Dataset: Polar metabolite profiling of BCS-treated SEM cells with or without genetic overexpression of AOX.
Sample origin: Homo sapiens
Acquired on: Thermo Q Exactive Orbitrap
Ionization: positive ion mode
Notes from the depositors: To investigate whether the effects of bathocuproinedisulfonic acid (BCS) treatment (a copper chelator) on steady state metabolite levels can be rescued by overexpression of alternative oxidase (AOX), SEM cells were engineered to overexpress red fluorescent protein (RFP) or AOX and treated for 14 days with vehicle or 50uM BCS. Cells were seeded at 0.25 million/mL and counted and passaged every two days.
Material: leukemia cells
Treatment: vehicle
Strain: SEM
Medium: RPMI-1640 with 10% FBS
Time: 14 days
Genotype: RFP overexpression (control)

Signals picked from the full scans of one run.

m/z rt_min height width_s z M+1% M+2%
756.969 7.23 4.9e4 6 - - -
140.070 7.23 4.7e4 7 - - -
354.036 7.23 4.2e4 9 - - -
171.089 7.23 4.1e4 7 - - -
538.003 7.25 6.3e5 9 1 25 20
190.107 7.25 6.0e5 12 - - -
387.101 7.25 3.0e5 10 - - -
187.107 7.25 3.0e5 10 - - -
155.010 7.25 2.2e5 10 - - -
217.081 7.25 2.1e5 13 - - -
433.106 7.25 1.3e5 10 - - -
127.050 7.25 1.2e5 10 - - -
202.070 7.25 1.1e5 15 - - -
176.128 7.25 9.3e4 22 - - -
304.148 7.25 9.1e4 9 - - -
176.992 7.25 8.6e4 10 - - -
154.049 7.25 8.2e4 13 - - -
277.102 7.25 7.4e4 19 - - -
159.112 7.25 6.4e4 10 - - -
81.044 7.25 5.8e4 128 - - -
183.076 7.25 5.8e4 12 - - -
318.164 7.25 4.7e4 7 - - -
187.071 7.25 4.6e4 12 - - -
217.117 7.28 2.2e5 15 - - -
270.073 7.28 2.1e5 7 - - -
442.097 7.28 1.7e5 13 - - -
116.082 7.28 1.4e5 6 - - -
194.047 7.28 1.4e5 19 - - -
322.075 7.28 6.8e4 15 - - -
140.034 7.28 6.7e4 9 - - -
129.065 7.28 6.3e4 19 - - -
178.107 7.28 5.3e4 54 - - -
133.085 7.28 5.1e4 45 - - -
216.122 7.28 4.9e4 16 - - -
294.053 7.30 3.2e5 191 - - -
636.035 7.30 2.0e5 7 - - -
157.097 7.30 1.6e5 15 - - -
219.018 7.30 9.7e4 15 - - -
295.210 7.30 9.5e4 24 - - -
229.117 7.30 7.9e4 21 - - -
506.345 7.30 6.7e4 13 - - -
403.302 7.30 5.8e4 22 - - -
280.161 7.30 5.2e4 71 - - -
344.226 7.30 5.0e4 60 - - -
312.113 7.30 4.5e4 53 - - -
152.047 7.32 4.7e5 194 - - -
121.087 7.32 1.9e5 15 - - -
187.180 7.32 1.6e5 63 - - -
366.048 7.32 1.4e5 15 - - -
244.093 7.32 1.4e5 9 - - -
304.064 7.32 9.2e4 12 - - -
354.200 7.32 9.0e4 18 - - -
384.293 7.32 8.6e4 12 - - -
338.063 7.32 7.8e4 7 - - -
310.109 7.32 6.3e4 36 - - -
114.055 7.32 6.0e4 42 - - -
293.195 7.32 5.8e4 159 - - -
451.004 7.32 4.7e4 6 - - -
283.131 7.32 4.6e4 9 - - -
229.081 7.32 4.6e4 28 - - -
71.084 7.32 4.5e4 10 - - -
327.156 7.35 2.0e5 12 - - -
174.997 7.35 1.9e5 9 - - -
176.091 7.35 1.4e5 13 - - -
231.133 7.35 1.0e5 10 - - -
178.158 7.35 8.4e4 25 - - -
537.164 7.35 7.9e4 33 - - -
310.174 7.35 7.1e4 13 - - -
152.128 7.35 6.7e4 50 - - -
498.279 7.35 6.3e4 7 - - -
98.984 7.35 6.0e4 28 - - -
424.087 7.35 5.8e4 18 - - -
79.021 7.35 5.5e4 71 - - -
221.016 7.35 5.3e4 12 - - -
304.247 7.35 4.9e4 53 - - -
461.204 7.35 4.3e4 13 - - -
177.148 7.35 4.1e4 13 - - -
194.102 7.37 4.9e5 13 - - -
146.117 7.37 2.7e5 10 - - -
481.112 7.37 1.3e5 13 - - -
321.127 7.37 1.3e5 21 - - -
308.132 7.37 1.2e5 25 - - -
150.127 7.37 1.1e5 75 - - -
323.106 7.37 1.0e5 12 - - -
152.016 7.37 1.0e5 57 - - -
164.143 7.37 9.4e4 29 - - -
290.268 7.37 9.2e4 56 - - -
131.162 7.37 8.9e4 59 - - -
300.200 7.37 8.7e4 135 - - -
396.964 7.37 7.2e4 12 - - -
359.252 7.37 6.9e4 15 - - -
222.112 7.37 6.9e4 72 - - -
163.111 7.37 6.9e4 9 - - -
74.072 7.37 6.8e4 9 - - -
250.999 7.37 6.5e4 71 - - -
236.997 7.37 6.1e4 51 - - -
358.366 7.37 5.9e4 33 - - -
372.137 7.37 5.7e4 9 - - -
228.086 7.37 5.7e4 12 - - -
297.133 7.37 5.5e4 13 - - -
165.113 7.37 5.5e4 47 - - -
270.115 7.37 5.4e4 12 - - -
131.117 7.37 5.1e4 18 - - -
184.112 7.37 4.7e4 50 - - -
297.241 7.37 4.7e4 15 - - -
180.101 7.37 4.5e4 15 - - -
158.092 7.40 2.0e5 13 - - -
501.388 7.40 1.2e5 15 - - -
778.507 7.40 1.2e5 15 - - -
122.078 7.40 9.6e4 16 - - -
279.092 7.40 5.4e4 115 - - -
71.085 7.40 4.8e4 15 - - -
123.091 7.40 4.7e4 48 - - -
185.164 7.40 4.6e4 51 - - -
343.256 7.40 4.3e4 9 - - -
438.376 7.40 4.1e4 38 - - -
144.138 7.42 1.9e5 59 - - -
115.039 7.42 1.6e5 21 - - -
136.112 7.42 1.3e5 105 - - -
246.144 7.42 1.2e5 7 - - -
199.169 7.42 8.2e4 116 - - -
155.045 7.42 8.1e4 16 - - -
200.128 7.42 6.6e4 54 - - -
290.206 7.42 5.6e4 26 - - -
137.096 7.42 4.4e4 41 - - -
159.112 7.42 4.2e4 42 - - -
169.122 7.42 4.1e4 20 - - -
418.959 7.45 4.1e5 6 - - -
247.092 7.45 3.3e5 16 - - -
203.138 7.45 2.2e5 13 - - -
130.122 7.45 1.7e5 34 - - -
434.933 7.45 1.2e5 10 - - -
293.097 7.45 8.0e4 19 - - -
139.119 7.45 6.4e4 45 - - -
281.138 7.45 5.1e4 51 - - -
143.154 7.45 4.7e4 39 - - -
139.018 7.45 4.2e4 7 - - -
259.175 7.47 1.3e5 13 - - -
246.060 7.47 8.9e4 18 - - -
307.112 7.47 8.5e4 16 - - -
191.127 7.47 6.7e4 47 - - -
440.941 7.47 6.1e4 36 - - -
228.122 7.47 5.8e4 9 - - -
188.128 7.47 5.5e4 54 - - -
431.381 7.47 5.1e4 54 - - -
241.154 7.50 4.0e5 21 1 14 -
230.065 7.50 1.7e5 23 - - -
157.169 7.50 1.1e5 63 - - -
367.047 7.50 8.5e4 21 - - -
192.097 7.50 8.4e4 12 - - -
279.070 7.50 4.6e4 13 - - -
87.104 7.50 4.4e4 39 - - -
75.055 7.50 4.4e4 26 - - -
95.060 7.50 4.1e4 33 - - -
285.057 7.52 3.8e5 21 1 10 -
301.030 7.52 7.1e4 18 - - -
150.076 7.52 7.1e4 14 - - -
147.091 7.52 5.9e4 53 - - -
197.044 7.52 5.4e4 23 - - -
179.130 7.52 4.3e4 24 - - -
315.121 7.52 4.1e4 13 - - -
147.044 7.55 5.5e5 12 1 7 -
303.081 7.55 1.2e5 23 - - -
91.054 7.55 1.2e5 12 - - -
456.160 7.55 1.0e5 8 - - -
836.903 7.55 9.2e4 5 - - -
630.043 7.55 9.0e4 14 - - -
155.106 7.55 8.1e4 157 - - -
183.078 7.55 7.9e4 14 - - -
319.062 7.55 7.6e4 24 - - -
453.171 7.55 6.6e4 8 - - -
101.070 7.55 4.3e4 13 - - -
107.049 7.55 4.1e4 9 - - -
119.049 7.57 6.3e5 12 1 8 -
444.147 7.57 5.4e5 11 1 23 -
173.081 7.57 4.5e5 14 - - -
144.096 7.57 3.7e5 11 - - -
189.123 7.57 3.6e5 12 - - -
194.112 7.57 1.7e5 12 - - -
129.091 7.57 1.4e5 12 - - -
118.065 7.57 1.2e5 14 - - -
155.070 7.57 1.1e5 15 - - -
288.190 7.57 1.0e5 36 - - -
137.059 7.57 7.8e4 12 - - -
126.072 7.57 6.4e4 12 - - -
190.101 7.57 6.3e4 12 - - -
121.064 7.57 6.2e4 14 - - -
227.054 7.57 5.8e4 18 - - -
208.103 7.57 5.2e4 11 - - -
79.021 7.57 4.6e4 39 - - -
245.193 7.57 4.6e4 11 - - -
204.122 7.57 4.5e4 14 - - -
430.238 7.57 4.5e4 14 - - -
86.096 7.57 4.5e4 17 - - -
185.117 7.57 4.2e4 41 - - -
301.051 7.57 4.1e4 12 - - -
399.143 7.60 3.4e5 14 - - -
177.159 7.60 1.9e5 26 - - -
389.117 7.60 1.9e5 12 - - -
129.064 7.60 1.0e5 11 - - -
